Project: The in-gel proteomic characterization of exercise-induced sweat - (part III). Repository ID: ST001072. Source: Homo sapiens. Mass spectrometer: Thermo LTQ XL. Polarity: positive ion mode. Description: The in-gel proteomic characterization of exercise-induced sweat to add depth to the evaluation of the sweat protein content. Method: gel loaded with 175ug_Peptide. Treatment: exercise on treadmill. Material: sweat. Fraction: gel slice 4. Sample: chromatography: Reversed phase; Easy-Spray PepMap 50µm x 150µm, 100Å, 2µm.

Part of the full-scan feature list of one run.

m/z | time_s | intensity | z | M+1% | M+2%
1034.528 | 2091 | 9.0e4 | - | - | -
765.354 | 2091 | 8.2e4 | - | - | -
372.152 | 2091 | 7.8e4 | - | - | -
405.177 | 2091 | 5.5e4 | 1 | 12 | -
1132.513 | 2091 | 5.4e4 | 2 | 130 | -
414.199 | 2091 | 5.1e4 | - | - | -
534.231 | 2091 | 5.0e4 | - | - | -
365.194 | 2091 | 4.8e4 | - | - | -
1333.677 | 2091 | 4.7e4 | - | - | -
387.167 | 2091 | 4.5e4 | - | - | -
369.177 | 2091 | 2.9e4 | - | - | -
862.416 | 2091 | 1.5e4 | - | - | -
371.132 | 2091 | 8.8e3 | - | - | -
523.263 | 2099 | 1.9e5 | - | - | -
762.343 | 2099 | 9.1e4 | - | - | -
836.391 | 2099 | 1.1e4 | - | - | -
1475.269 | 2099 | 8.2e3 | - | - | -
417.246 | 2108 | 1.6e5 | 1 | 16 | -
677.399 | 2108 | 1.6e5 | 1 | 37 | -
530.330 | 2108 | 1.5e5 | 1 | 19 | -
1105.565 | 2108 | 9.5e4 | - | - | -
805.458 | 2108 | 8.8e4 | 1 | 37 | -
1113.066 | 2108 | 7.2e4 | 2 | 119 | -
1234.608 | 2108 | 5.0e4 | - | - | -
934.500 | 2108 | 3.9e4 | - | - | -
1048.545 | 2108 | 3.0e4 | - | - | -
1467.942 | 2108 | 2.8e4 | - | - | -
1088.539 | 2108 | 2.3e4 | - | - | -
442.230 | 2108 | 2.2e4 | - | - | -
1217.580 | 2108 | 2.1e4 | - | - | -
944.485 | 2108 | 1.9e4 | - | - | -
687.383 | 2108 | 1.8e4 | - | - | -
916.490 | 2108 | 1.5e4 | - | - | -
789.434 | 2108 | 1.4e4 | - | - | -
400.219 | 2108 | 1.4e4 | - | - | -
512.198 | 2108 | 1.2e4 | - | - | -
1347.692 | 2108 | 9.3e3 | - | - | -
917.481 | 2108 | 8.6e3 | - | - | -
657.236 | 2117 | 2.2e5 | 1 | 24 | 3
366.140 | 2117 | 1.6e5 | 1 | 18 | -
